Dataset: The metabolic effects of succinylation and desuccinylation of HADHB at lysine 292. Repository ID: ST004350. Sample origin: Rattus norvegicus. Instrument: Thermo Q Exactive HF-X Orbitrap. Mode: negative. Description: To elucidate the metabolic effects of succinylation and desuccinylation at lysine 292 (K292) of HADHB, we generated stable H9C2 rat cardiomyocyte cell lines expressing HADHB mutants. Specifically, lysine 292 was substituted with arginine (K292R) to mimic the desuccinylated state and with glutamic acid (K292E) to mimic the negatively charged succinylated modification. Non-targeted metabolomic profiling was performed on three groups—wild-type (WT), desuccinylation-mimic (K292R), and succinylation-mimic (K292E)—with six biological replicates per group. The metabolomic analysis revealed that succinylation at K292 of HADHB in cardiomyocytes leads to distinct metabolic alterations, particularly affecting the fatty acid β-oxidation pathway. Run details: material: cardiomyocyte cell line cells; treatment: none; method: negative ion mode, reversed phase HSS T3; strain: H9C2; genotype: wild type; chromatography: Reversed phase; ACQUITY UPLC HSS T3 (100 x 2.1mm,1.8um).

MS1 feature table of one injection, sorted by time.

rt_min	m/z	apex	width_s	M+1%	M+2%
3.24	139.075	6.2e5	18	-	-
3.24	125.060	5.5e5	63	-	-
3.24	143.990	4.8e5	32	-	-
3.26	577.294	1.1e6	6	67	-
3.27	118.040	2.8e6	7	-	-
3.27	192.066	2.4e6	12	-	-
3.27	213.074	1.4e6	12	-	-
3.27	153.055	6.1e5	76	-	-
3.28	313.083	1.2e6	5	-	-
3.28	493.240	1.2e6	5	-	-
3.28	289.086	1.1e6	14	-	-
3.28	289.040	1.0e6	5	-	-
3.28	185.092	7.5e5	7	-	-
3.28	153.102	7.4e5	7	-	-
3.29	438.667	6.0e6	7	-	-
3.29	197.093	3.1e6	6	11	-
3.29	125.023	2.5e6	14	-	-
3.29	784.147	1.5e6	11	28	-
3.29	267.057	1.1e6	6	-	-
3.29	593.276	1.0e6	6	-	-
3.29	243.032	6.7e5	9	-	-
3.29	329.056	6.0e5	6	-	-
3.29	351.039	5.4e5	6	-	-
3.31	517.286	1.6e6	6	-	-
3.31	878.340	1.3e6	7	-	-
3.31	573.117	5.3e5	7	-	-
3.32	526.787	1.3e6	4	68	-
3.32	85.065	6.6e5	9	-	-
3.32	96.963	5.6e5	7	-	-
3.33	189.029	8.9e5	9	-	-
3.33	267.004	5.3e5	5	-	-
3.33	194.988	5.2e5	31	-	-
3.33	291.049	5.0e5	5	-	-
3.34	277.017	1.5e6	10	-	-
3.34	193.007	1.3e6	6	-	-
3.34	222.090	8.2e5	5	-	-
3.36	379.084	1.6e6	10	44	-
3.36	549.240	9.3e5	6	-	-
3.36	339.069	9.0e5	12	-	-
3.36	268.116	6.0e5	6	-	-
3.36	125.096	5.7e5	12	-	-
3.36	114.933	4.8e5	27	-	-
3.37	213.963	3.9e6	11	-	-
3.37	172.097	2.8e6	6	-	-
3.37	436.122	1.1e6	10	-	-
3.37	392.071	7.3e5	11	-	-
3.38	468.144	5.9e5	6	-	-
3.40	759.180	8.5e5	6	-	-
3.40	153.019	8.2e5	8	-	-
3.41	391.570	2.3e6	11	-	-
3.41	561.313	1.0e6	5	-	-
3.41	181.009	5.4e5	78	-	-
3.42	196.134	4.6e6	5	9	-
3.42	296.093	3.2e6	6	-	-
3.42	240.124	1.6e6	5	-	-
3.42	372.087	1.2e6	5	-	-
3.42	354.051	6.3e5	5	-	-
3.42	394.069	6.0e5	4	-	-
3.42	431.229	5.0e5	7	-	-
3.43	202.107	2.1e6	10	-	-
3.43	467.205	9.3e5	4	-	-
3.45	479.193	1.2e6	6	32	-
3.45	201.113	1.1e6	11	-	-
3.45	330.148	6.8e5	5	-	-
3.45	516.113	5.6e5	8	-	-
3.46	229.054	1.7e6	11	-	-
3.47	418.165	5.7e5	11	-	-
3.47	463.194	4.8e5	9	-	-
3.48	221.067	2.6e6	4	-	-
3.48	179.034	2.0e6	11	-	-
3.48	455.087	1.1e6	11	-	-
3.48	310.112	1.1e6	10	-	-
3.48	297.099	1.0e6	12	-	-
3.48	117.033	8.6e5	10	-	-
3.48	245.048	8.1e5	13	-	-
3.48	138.055	7.9e5	14	-	-
3.48	167.037	6.8e5	11	-	-
3.48	430.229	6.6e5	6	-	-
3.48	456.090	5.8e5	8	-	-
3.50	439.076	3.6e6	6	25	-
3.50	385.129	1.3e6	5	-	-
3.50	472.062	5.3e5	8	-	-
3.51	329.095	2.8e6	10	20	-
3.51	462.191	1.8e6	10	-	-
3.51	301.047	7.8e5	12	-	-
3.52	564.301	9.1e5	6	-	-
3.52	433.040	7.1e5	13	-	-
3.52	96.963	4.9e5	5	-	-
3.53	199.097	6.2e6	8	11	-
3.53	706.824	1.2e6	8	-	-
3.53	706.390	8.3e5	6	-	-
3.53	796.897	5.4e5	5	-	-
3.53	261.070	4.7e5	5	-	-
3.55	127.076	3.6e6	8	-	-
3.55	449.077	3.2e6	10	20	-
3.55	409.059	2.5e6	10	24	39
3.55	471.061	2.4e6	11	-	-
3.55	493.041	1.5e6	10	27	-
3.55	431.040	1.4e6	10	-	-
3.55	137.071	1.2e6	10	-	-
3.55	387.079	1.1e6	10	-	-
3.55	703.206	9.0e5	7	-	-
3.55	76.780	6.6e5	11	-	-
3.55	427.070	5.4e5	14	-	-
3.56	273.125	3.1e6	10	20	-
3.56	547.792	1.2e6	5	-	-
3.56	76.777	1.1e6	10	-	-
3.56	255.052	1.0e6	6	-	-
3.56	164.035	7.9e5	12	-	-
3.56	725.189	6.3e5	7	-	-
3.57	706.319	1.4e6	7	-	-
3.57	179.069	1.2e6	7	-	-
3.57	157.012	5.7e5	33	-	-
3.57	357.120	5.3e5	4	-	-
3.57	137.060	4.6e5	19	-	-
3.58	198.081	1.2e6	8	-	-
3.58	195.064	1.0e6	11	-	-
3.58	441.083	9.2e5	8	-	-
3.58	153.102	6.8e5	6	-	-
3.60	145.086	3.9e6	7	-	-
3.60	154.091	3.6e6	7	-	-
3.60	206.082	1.1e6	6	-	-
3.60	111.080	1.0e6	8	-	-
3.60	307.166	9.0e5	6	-	-
3.61	270.117	2.4e6	11	25	-
3.61	298.147	4.6e5	12	-	-
3.62	155.070	4.4e6	20	10	-
3.62	172.142	9.2e5	38	-	-
3.62	267.100	6.0e5	11	-	-
3.63	165.054	4.1e6	6	8	-
3.63	642.292	2.2e6	7	61	-
3.63	236.093	1.7e6	8	-	-
3.63	461.177	5.3e5	8	-	-
3.65	94.924	5.5e6	5	-	-
3.65	562.758	1.2e6	5	66	-
3.65	493.268	6.0e5	5	-	-
3.65	291.145	5.1e5	6	-	-
3.66	434.160	4.0e6	6	20	-
3.66	317.117	2.4e6	6	-	-
3.67	135.044	6.3e6	8	6	-
3.67	120.045	5.7e6	5	8	-
3.67	83.024	1.8e6	4	-	-
3.67	225.007	7.2e5	6	-	-
3.68	159.101	5.2e6	7	9	-
3.68	153.030	9.1e5	7	-	-
3.68	213.186	5.5e5	41	-	-
3.68	372.156	5.5e5	7	-	-
3.68	394.111	4.7e5	6	-	-
3.68	461.208	4.7e5	5	-	-
3.70	241.108	8.2e5	19	-	-
3.70	170.090	5.3e5	14	-	-
3.71	269.211	9.8e5	32	-	-
3.71	292.095	5.5e5	10	-	-
3.72	187.006	3.0e6	10	-	-
3.72	136.016	2.3e6	5	-	-
3.72	476.170	1.7e6	10	-	-
3.72	163.039	1.6e6	10	-	-
3.72	207.011	1.6e6	11	-	-
3.72	892.349	1.5e6	5	53	-
3.72	136.039	1.0e6	8	-	-
3.72	119.049	5.8e5	8	-	-
3.72	141.029	5.4e5	19	-	-
3.72	188.951	4.7e5	8	-	-
3.73	445.673	2.5e6	5	38	-
3.73	438.134	8.6e5	9	-	-
3.73	197.081	6.5e5	46	-	-
3.75	228.069	7.2e5	8	-	-
3.75	403.998	5.0e5	13	-	-
3.77	94.924	5.9e6	4	-	-
3.77	631.269	8.7e5	6	-	-
3.77	500.116	7.0e5	8	-	-
3.77	127.000	5.3e5	28	-	-
3.78	202.090	2.6e6	5	18	-
3.78	513.156	2.1e6	10	22	-
3.78	284.094	5.4e5	4	-	-
3.78	195.810	4.7e5	20	-	-
3.80	106.040	1.2e6	6	-	-
3.80	146.024	1.2e6	10	-	-
3.80	183.004	8.2e5	66	-	-
3.80	204.066	7.2e5	8	-	-
3.80	243.124	6.3e5	35	-	-
3.80	180.989	4.7e5	86	-	-
3.81	284.268	1.3e6	159	-	-
3.81	598.773	6.2e5	5	-	-
3.81	255.009	5.3e5	4	-	-
3.81	189.033	5.2e5	5	-	-
3.82	93.034	3.9e6	11	8	-
3.82	177.055	2.0e6	6	-	-
3.82	155.045	5.2e5	10	-	-
3.82	181.050	5.0e5	23	-	-
3.83	408.123	7.3e5	11	-	-
3.85	193.086	1.2e6	8	-	-
3.85	688.604	1.1e6	5	-	-
3.85	424.154	8.0e5	7	-	-
3.85	149.096	6.3e5	8	-	-
3.86	288.127	5.1e6	5	19	-
3.86	210.149	1.2e6	4	-	-
3.87	123.044	1.9e6	6	-	-
3.87	310.109	9.1e5	7	-	-
3.87	96.976	6.4e5	5	-	-
3.88	688.943	7.6e5	5	-	-
3.88	154.013	4.9e5	14	-	-
3.90	131.070	5.7e6	8	7	-
3.90	145.086	3.4e6	7	-	-
3.90	371.060	3.3e6	8	25	-
3.90	200.129	8.1e5	6	-	-
3.90	217.107	7.6e5	13	-	-
3.90	794.379	6.1e5	4	-	-
3.91	239.091	1.6e6	8	16	-
3.91	158.089	1.3e6	26	-	-
3.91	225.112	7.3e5	17	-	-
3.91	261.135	6.3e5	8	-	-
3.92	473.005	1.3e6	11	-	-
3.92	183.065	1.2e6	8	-	-
3.92	186.092	7.3e5	5	-	-
3.92	412.010	6.2e5	9	-	-
3.92	227.092	6.2e5	17	-	-
3.92	451.024	5.1e5	8	-	-
3.93	343.087	2.3e6	7	-	-
3.93	324.091	1.6e6	16	-	-
3.93	494.164	9.8e5	6	-	-
3.93	413.003	9.0e5	11	-	-
3.93	558.213	6.6e5	9	-	-
3.93	796.366	6.5e5	5	-	-
3.93	484.277	5.4e5	5	-	-
3.95	365.071	1.6e6	7	-	-
3.95	405.088	1.4e6	8	-	-
3.95	389.115	1.3e6	6	-	-
3.95	530.125	1.3e6	7	27	-
3.95	345.085	7.9e5	7	-	-
3.95	134.024	6.7e5	5	-	-
3.95	367.067	6.2e5	6	-	-
3.95	233.092	5.3e5	10	-	-
3.96	237.076	2.0e6	8	-	-
3.96	432.181	1.6e6	7	22	-
3.96	266.087	1.1e6	14	-	-
3.96	427.071	8.1e5	8	-	-
3.96	96.963	5.9e5	10	-	-
3.97	188.107	1.4e6	8	-	-
3.97	470.161	1.4e6	6	-	-
3.97	231.123	7.5e5	8	-	-
3.97	362.106	6.4e5	6	-	-
3.97	284.129	6.1e5	3	-	-
3.97	872.429	6.0e5	4	-	-
3.97	229.108	5.6e5	40	-	-
3.99	211.097	1.1e6	32	-	-
3.99	435.050	7.2e5	9	-	-
3.99	225.007	6.5e5	7	-	-
3.99	120.044	5.8e5	11	-	-
3.99	303.083	5.4e5	95	-	-
4.00	96.976	6.2e5	9	-	-
4.01	375.031	2.9e6	10	21	-
4.01	411.006	2.4e6	11	-	-
4.01	667.317	1.7e6	6	-	-
4.01	255.087	1.2e6	7	-	-
4.01	88.261	6.3e5	11	-	-
4.01	144.029	5.5e5	34	-	-
4.01	457.032	5.5e5	8	-	-
4.01	174.946	5.1e5	56	-	-
4.02	313.094	2.9e6	5	-	-
4.02	106.040	1.6e6	3	-	-
4.02	303.138	1.2e6	5	-	-
4.02	180.058	6.1e5	83	-	-
4.02	170.901	4.7e5	5	-	-
4.04	217.002	2.1e6	81	-	-
4.04	638.274	1.2e6	5	-	-
4.04	356.190	6.0e5	3	-	-
4.04	195.102	5.7e5	11	-	-
4.04	155.107	4.9e5	8	-	-
4.05	297.134	5.1e6	8	17	-
4.05	185.081	3.1e6	9	-	-
4.05	333.112	2.6e6	8	-	-
4.05	357.154	2.5e6	8	23	-
4.05	227.201	1.7e6	234	-	-
4.05	189.113	1.6e6	9	-	-
4.05	193.050	1.2e6	9	-	-
4.05	602.202	1.0e6	4	-	-
4.05	335.107	8.4e5	8	-	-
4.05	141.091	8.0e5	23	-	-
4.06	297.000	1.5e6	7	-	-
4.06	602.797	1.1e6	5	57	-
4.06	490.185	1.1e6	5	-	-
4.06	90.033	9.8e5	3	-	-
4.06	133.013	4.7e5	68	-	-
4.07	880.874	5.8e6	4	80	-
4.07	315.174	1.2e6	5	-	-
4.07	350.108	1.1e6	102	-	-
4.07	97.065	1.1e6	10	-	-
4.07	707.298	8.5e5	4	85	-
4.07	213.112	7.4e5	15	-	-
4.07	420.932	6.9e5	4	-	-
4.07	78.961	5.5e5	8	-	-
4.08	155.001	1.4e6	93	-	-
4.08	147.044	1.2e6	4	-	-
4.08	341.985	8.7e5	4	-	-
4.08	250.144	8.5e5	66	-	-
4.10	266.989	5.5e6	6	12	-
4.10	376.965	5.4e6	6	-	-
4.10	314.967	3.8e6	5	-	-
4.10	300.971	3.6e6	5	-	-
4.10	354.958	2.8e6	6	-	-
4.10	248.979	2.8e6	6	-	-
4.10	558.986	2.4e6	4	-	-
4.10	382.976	2.3e6	5	-	-
4.10	492.989	2.0e6	4	-	-
4.10	602.955	1.8e6	5	-	-
4.10	360.991	1.7e6	5	-	-
4.10	316.962	1.6e6	5	-	-
4.10	398.947	1.3e6	5	-	-
4.10	336.949	1.3e6	6	-	-
4.10	250.995	1.2e6	5	-	-
4.10	256.982	1.2e6	5	-	-
4.10	244.985	9.5e5	20	-	-
4.10	358.931	9.4e5	5	-	-
4.10	338.945	6.9e5	5	-	-
4.11	90.034	1.9e6	5	-	-
4.11	249.987	1.1e6	5	-	-
4.12	239.059	4.5e6	4	-	-
4.12	242.039	1.6e6	3	-	-
4.12	223.029	1.5e6	4	-	-
4.12	245.095	9.5e5	8	-	-
4.12	93.000	9.3e5	3	-	-
4.12	85.028	8.6e5	51	-	-
4.14	240.042	5.1e6	6	-	-
4.14	203.014	4.8e6	6	-	-
4.14	202.017	1.7e6	3	-	-
4.14	137.096	1.4e6	4	-	-
4.14	199.133	1.1e6	158	-	-
4.15	169.086	5.4e6	24	-	-
4.15	209.079	3.7e6	7	-	-
4.15	384.049	3.4e6	4	-	-
4.15	353.115	2.1e6	5	-	-
4.15	152.034	9.9e5	14	-	-
4.15	128.040	9.5e5	11	-	-
4.16	298.147	3.9e6	4	-	-
4.16	125.096	3.1e6	9	-	-
4.16	390.123	1.7e6	3	-	-
4.16	267.072	1.3e6	4	-	-
4.17	408.126	1.7e6	5	-	-
4.17	96.964	1.6e6	4	-	-
4.17	139.039	1.3e6	13	-	-
4.19	274.104	4.9e6	4	-	-
4.19	144.044	4.3e6	6	-	-
4.19	238.074	3.1e6	7	-	-
4.19	357.113	2.7e6	5	-	-
4.19	126.431	2.6e6	6	-	-
4.19	167.070	1.8e6	9	-	-
4.19	269.212	1.4e6	12	-	-
4.20	82.070	4.2e6	6	-	-
4.20	486.137	3.4e6	5	-	-
4.20	125.690	2.7e6	7	-	-
4.20	93.034	1.7e6	6	-	-
4.20	89.027	1.7e6	4	-	-
4.20	424.160	1.5e6	4	-	-
4.20	239.062	1.4e6	5	-	-
4.21	126.077	4.5e6	6	-	-
4.21	224.037	2.8e6	7	-	-
4.21	290.066	2.1e6	9	-	-
4.21	179.070	1.8e6	8	-	-
4.21	99.044	1.6e6	47	-	-
4.21	164.835	1.1e6	10	-	-
4.21	106.980	1.1e6	19	-	-
4.22	887.889	4.5e6	3	60	-
4.22	240.987	2.0e6	4	-	-
4.22	151.061	1.3e6	64	-	-
4.24	178.987	3.9e6	5	-	-
4.24	265.047	1.9e6	3	-	-
4.25	96.921	1.2e6	29	-	-
4.25	197.021	1.2e6	3	-	-
4.25	266.990	7.1e5	14	-	-
4.25	166.050	6.7e5	16	-	-
4.26	175.097	2.3e6	5	-	-
4.26	122.024	9.9e5	17	-	-
4.26	136.862	9.7e5	3	-	-
4.26	317.141	8.6e5	5	-	-
4.26	94.989	5.2e5	16	-	-
4.27	288.127	5.2e6	5	16	-
4.27	276.974	2.3e6	6	-	-
4.27	119.946	7.9e5	16	-	-
4.27	297.133	7.9e5	9	-	-
4.27	201.113	7.6e5	16	-	-
4.27	160.060	6.8e5	5	-	-
4.29	173.117	4.2e6	6	-	-
4.29	224.165	1.2e6	5	-	-
4.29	324.124	1.2e6	5	-	-
4.29	414.132	1.1e6	5	-	-
4.29	374.176	1.0e6	4	-	-
4.30	256.235	3.7e6	308	-	-
4.30	227.092	3.0e6	6	-	-
4.31	278.016	1.7e6	5	-	-
4.31	247.061	1.1e6	8	-	-
4.31	368.105	1.0e6	5	-	-
4.31	111.080	9.0e5	5	-	-
4.31	297.443	8.9e5	12	-	-
4.31	101.019	5.8e5	14	-	-
4.31	237.077	5.0e5	4	-	-
4.32	224.028	6.2e6	4	-	-
4.32	279.011	4.3e6	5	-	-
4.32	225.025	4.0e6	4	-	-
4.32	225.007	3.1e6	4	-	-
